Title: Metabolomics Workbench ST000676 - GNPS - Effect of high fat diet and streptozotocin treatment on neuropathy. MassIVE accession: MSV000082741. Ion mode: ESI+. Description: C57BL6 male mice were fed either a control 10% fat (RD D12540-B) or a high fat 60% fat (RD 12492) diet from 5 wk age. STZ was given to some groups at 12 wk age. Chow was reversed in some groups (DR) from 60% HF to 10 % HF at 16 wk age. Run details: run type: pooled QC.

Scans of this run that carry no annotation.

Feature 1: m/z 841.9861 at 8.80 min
(184.0735 4) | (264.2693 10) | (265.2718 6) | (292.3002 4) | (293.3037 2) | (643.6579 11) | (660.6620 7) | (661.6694 37) | (679.6786 5) | (823.7230 100)

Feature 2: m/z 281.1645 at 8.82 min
(121.0277 4) | (122.0318 3) | (149.0234 58) | (150.0265 76) | (151.0282 100) | (205.0855 4) | (206.0888 9) | (207.0918 21) | (281.1660 24)

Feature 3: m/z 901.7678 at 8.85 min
(59.0611 1) | (184.0749 2) | (574.4894 1) | (590.4596 1) | (715.6395 1) | (716.6660 12) | (716.7125 1) | (718.6387 1) | (824.7023 1) | (825.7446 1) | (838.7200 1) | (841.5695 1) | (842.6534 1) | (842.6872 1) | (843.6740 12) | (843.7244 2) | (843.8051 1) | (844.6826 2) | (866.7120 3) | (866.7562 1) | (884.7349 1) | (893.6655 1) | (901.7557 100)

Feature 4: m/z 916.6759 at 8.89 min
(184.0724 6) | (733.6033 3) | (857.6021 4) | (858.6942 100) | (916.6653 14)

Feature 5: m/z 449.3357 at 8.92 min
(59.0632 55) | (321.2112 9) | (394.3234 1) | (449.3397 100)

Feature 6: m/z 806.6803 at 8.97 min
(184.0726 39) | (185.0775 5) | (313.2743 12) | (337.2747 5) | (390.2790 3) | (414.3001 4) | (417.3337 5) | (489.3894 4) | (491.4142 11) | (507.4200 4) | (509.4142 3) | (515.4011 3) | (549.4855 28) | (573.4840 4) | (574.4777 3) | (574.5066 7) | (575.5037 100) | (577.5019 3) | (577.5225 11) | (602.5229 4) | (603.5402 3) | (607.5601 4) | (623.4942 2) | (663.4467 3) | (747.4856 2) | (748.6023 9) | (771.6448 5) | (788.6631 3) | (804.0031 5)

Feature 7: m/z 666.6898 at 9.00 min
(59.0636 53) | (264.2757 46) | (282.2704 19) | (311.2972 13) | (369.3647 18) | (384.3868 7) | (551.4886 18) | (554.3551 35) | (617.5768 37) | (631.5765 19) | (648.6279 38) | (648.6447 100)

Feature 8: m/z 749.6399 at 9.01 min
(59.0623 11) | (184.0726 9) | (185.0814 3) | (296.2885 3) | (339.2849 9) | (552.4884 4) | (578.4999 6) | (732.5344 16) | (732.5707 5) | (749.6296 100)

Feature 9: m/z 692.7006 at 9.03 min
(59.0623 8) | (155.0113 6) | (302.1463 6) | (413.2751 5) | (414.2636 4) | (414.2782 17) | (437.3947 4) | (577.5153 100) | (675.4963 3) | (675.6376 4) | (692.6976 97)

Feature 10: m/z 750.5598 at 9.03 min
(88.1126 3) | (88.1210 1) | (164.0066 1) | (184.0770 2) | (361.2700 5) | (390.2841 2) | (578.5172 1) | (609.5152 3) | (707.4814 5) | (709.3676 10) | (709.4029 5) | (748.1821 1) | (750.5505 100)

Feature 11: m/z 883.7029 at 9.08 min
(184.0722 10) | (711.6257 6) | (835.6157 11) | (872.7113 100) | (873.7039 4) | (883.6967 29)

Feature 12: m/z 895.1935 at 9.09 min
(146.9815 8) | (689.6420 23) | (690.6447 3) | (711.6238 71) | (712.6295 13) | (835.6171 100) | (836.6167 24) | (891.8315 4) | (895.1924 36)

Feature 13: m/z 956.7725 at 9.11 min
(184.0735 6) | (872.7128 5) | (873.7119 27) | (898.7249 100) | (956.7763 47)

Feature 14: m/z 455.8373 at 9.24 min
(86.0976 4) | (162.9460 5) | (163.0221 3) | (321.2082 100) | (407.3120 15) | (414.2651 5) | (455.8314 43)

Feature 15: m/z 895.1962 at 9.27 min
(146.9815 9) | (467.2548 3) | (689.6419 26) | (711.6254 77) | (712.6264 12) | (835.6171 100) | (836.6273 16) | (859.7673 4) | (891.8397 3) | (895.1934 14)

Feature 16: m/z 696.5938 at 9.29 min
(339.2888 23) | (395.3493 1) | (397.3669 27) | (581.5409 2) | (661.6114 53) | (679.6218 4) | (696.5971 100)

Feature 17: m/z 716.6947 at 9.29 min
(59.0629 27) | (325.2826 1) | (339.2949 3) | (575.5134 4) | (575.5436 1) | (600.5179 1) | (601.5212 8) | (606.5460 2) | (699.4622 1) | (716.6954 100)

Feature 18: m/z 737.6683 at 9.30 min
(409.3336 8) | (410.3338 9) | (435.3405 6) | (436.3512 9) | (437.3613 68) | (438.3663 95) | (439.3783 20) | (440.3799 25) | (463.3787 21) | (464.3823 37) | (465.3944 5) | (466.3987 11) | (491.4010 2) | (492.4078 7) | (494.4291 4) | (521.4486 3) | (522.4614 9) | (548.4801 5) | (549.4813 4) | (550.4908 16) | (575.5164 10) | (576.5083 43) | (603.5347 20) | (604.5380 100) | (632.5631 14) | (720.6125 4) | (720.6396 3) | (735.2839 3) | (735.3218 2)

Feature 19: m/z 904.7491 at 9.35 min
(59.0622 3) | (184.0717 6) | (573.4883 3) | (575.5032 27) | (587.5037 25) | (589.5143 9) | (599.5033 4) | (601.5189 15) | (603.5354 14) | (605.4777 17) | (607.4956 13) | (613.5109 9) | (615.5327 4) | (631.4967 17) | (633.5095 7) | (719.6809 4) | (817.7203 2) | (845.6737 4) | (846.6926 78) | (851.7316 3) | (851.7707 2) | (869.7604 100) | (886.8002 2) | (887.7631 4) | (887.7953 2)

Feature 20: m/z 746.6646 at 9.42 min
(184.0730 54) | (203.1788 5) | (269.2259 8) | (287.2438 12) | (310.2999 3) | (339.2950 5) | (361.2665 11) | (425.3965 62) | (605.5526 100) | (631.5703 7) | (711.6277 21) | (729.6280 15) | (729.6548 11) | (729.6877 3)

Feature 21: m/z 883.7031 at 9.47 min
(88.1149 5) | (184.0723 14) | (339.2856 5) | (527.4946 4) | (545.4835 7) | (579.5385 4) | (601.5193 51) | (603.5308 8) | (609.5061 4) | (624.5005 6) | (627.5439 4) | (700.6335 6) | (785.6851 4) | (824.6170 7) | (835.6313 7) | (865.7295 7) | (865.7743 26) | (872.7147 100)

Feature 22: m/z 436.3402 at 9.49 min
(71.0864 7) | (149.0233 48) | (167.0335 8) | (261.0457 13) | (279.1652 25) | (377.1296 5) | (391.2847 82) | (419.3179 5) | (419.3382 2) | (436.3362 100)

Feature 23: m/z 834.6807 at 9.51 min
(88.1131 1) | (184.0705 1) | (535.4258 1) | (575.5005 12) | (577.4999 1) | (603.5341 3) | (747.4746 1) | (775.5857 1) | (776.6069 1) | (820.6523 1) | (834.6782 100)

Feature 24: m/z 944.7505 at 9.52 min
(184.0709 5) | (599.5015 3) | (601.5232 3) | (886.7271 100) | (909.7851 11)

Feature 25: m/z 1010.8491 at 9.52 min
(264.2673 3) | (562.5601 3) | (564.5282 2) | (574.5578 9) | (576.5740 2) | (592.5668 12) | (620.5961 3) | (711.5961 5) | (894.6941 2) | (992.8412 100)

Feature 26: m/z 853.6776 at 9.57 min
(59.0638 14) | (184.0724 14) | (532.4414 46) | (533.4743 12) | (551.5181 31) | (552.4930 31) | (566.4893 19) | (570.4821 25) | (579.5030 19) | (580.4889 26) | (580.5127 32) | (585.5231 26) | (586.4988 58) | (599.5049 20) | (600.5262 52) | (690.6268 49) | (770.6503 22) | (771.6259 100) | (771.6792 30) | (793.5848 56) | (794.5488 60) | (794.6190 56) | (795.6360 23) | (809.6128 15) | (810.6191 61) | (811.5898 68) | (818.6699 31) | (836.6943 69) | (837.6523 46) | (840.7042 54)

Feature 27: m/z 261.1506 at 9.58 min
(98.9770 100) | (99.9797 45) | (140.0005 15) | (141.0076 5) | (160.0399 22) | (201.0603 18)

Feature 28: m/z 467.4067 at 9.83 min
(85.1007 1) | (97.0999 1) | (155.1439 1) | (378.3766 3) | (379.3808 2) | (450.4560 13) | (467.4085 100)

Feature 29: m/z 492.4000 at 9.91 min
(102.1276 100) | (404.3890 5) | (492.4032 44)

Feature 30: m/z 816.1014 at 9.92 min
(124.9964 3) | (184.0727 100) | (185.0760 2) | (797.6812 3) | (813.1171 4)

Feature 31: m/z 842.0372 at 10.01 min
(184.0732 100) | (422.4379 7) | (573.5036 19) | (573.5154 12) | (574.4893 12) | (823.6998 14) | (827.6722 19)

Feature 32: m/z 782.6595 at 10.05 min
(184.0715 14) | (264.2707 13) | (508.4371 1) | (509.4441 4) | (509.4726 2) | (523.4684 6) | (524.4904 1) | (537.4914 3) | (537.5110 2) | (539.5007 1) | (577.5289 4) | (590.5853 4) | (599.4736 1) | (599.5072 5) | (602.5845 26) | (602.6071 4) | (604.5886 1) | (620.5981 11) | (723.4916 3) | (723.5183 3) | (764.6472 2) | (780.0505 2) | (780.0998 3) | (782.6497 100)

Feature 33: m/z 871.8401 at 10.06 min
(243.2103 3) | (261.2207 11) | (262.2235 6) | (263.2355 5) | (264.2399 3) | (311.2566 2) | (313.2729 3) | (317.2471 4) | (318.2501 3) | (337.2730 4) | (338.2771 2) | (339.2874 2) | (548.4726 3) | (550.4883 2) | (571.4696 23) | (572.4740 39) | (573.4846 60) | (574.4872 79) | (575.5000 53) | (576.5032 71) | (578.5184 3) | (597.4850 43) | (598.4884 70) | (599.5008 37) | (600.5034 62) | (601.5173 9) | (602.5202 20) | (604.5358 2) | (626.5216 2) | (836.7191 20) | (853.7243 3) | (854.7274 100) | (868.9777 6)

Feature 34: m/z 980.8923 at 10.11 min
(102.1278 100) | (184.0718 6) | (977.6841 3)

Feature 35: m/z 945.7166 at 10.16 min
(60.0847 1) | (88.1135 10) | (89.1171 4) | (116.1047 1) | (116.1424 25) | (117.0999 5) | (117.1459 5) | (549.4681 5) | (575.4922 5) | (576.5048 5) | (599.4869 4) | (599.5186 2) | (600.5212 1) | (600.5437 1) | (601.5189 11) | (601.5462 1) | (647.4893 4) | (825.7073 4) | (844.6786 8) | (858.6859 7) | (877.7134 2) | (877.7443 5) | (885.6626 7) | (929.7428 2) | (945.7260 100)

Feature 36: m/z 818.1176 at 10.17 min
(86.1000 5) | (184.0722 100) | (185.0726 28) | (186.0764 10) | (633.5950 20) | (800.6877 3)

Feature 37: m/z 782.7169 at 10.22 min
(146.9803 4) | (146.9912 2) | (184.0724 48) | (264.2703 18) | (495.4345 15) | (509.4559 100) | (509.4853 4) | (523.4721 52) | (537.4801 79) | (537.5167 9) | (551.4868 9) | (551.5209 5) | (565.5125 3) | (590.5865 5) | (599.4878 17) | (602.5774 15) | (602.5959 14) | (602.6067 7) | (604.5753 4) | (620.5992 8) | (723.4670 8) | (723.4974 5) | (764.6292 10)

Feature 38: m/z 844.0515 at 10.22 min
(125.0011 5) | (184.0714 100) | (185.0717 16) | (573.4860 20) | (575.4941 15) | (659.6132 19) | (689.6210 12) | (689.6439 17)

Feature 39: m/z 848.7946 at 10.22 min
(261.2218 2) | (263.2356 2) | (547.4665 7) | (548.4713 21) | (549.4839 40) | (550.4905 40) | (551.4949 44) | (552.5070 14) | (553.5078 15) | (573.4860 20) | (574.4910 69) | (575.4963 100) | (576.5061 48) | (577.5110 64) | (578.5203 6) | (579.5216 7) | (601.5208 2) | (602.5228 11) | (603.5267 18) | (604.5331 3) | (605.5377 4) | (813.7222 5) | (831.7343 25) | (846.0497 3)

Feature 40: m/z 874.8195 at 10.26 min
(184.0735 2) | (261.2205 4) | (262.2249 3) | (263.2368 5) | (264.2399 3) | (265.2500 2) | (313.2741 2) | (314.2772 2) | (573.4872 15) | (574.4909 45) | (575.4985 82) | (576.5057 90) | (577.5096 100) | (578.5223 28) | (579.5253 29) | (599.5037 22) | (600.5066 72) | (601.5108 90) | (602.5220 24) | (603.5267 36) | (604.5335 3) | (605.5384 3) | (689.6434 9) | (839.7377 12) | (856.7432 3) | (857.7500 78) | (871.9835 6)
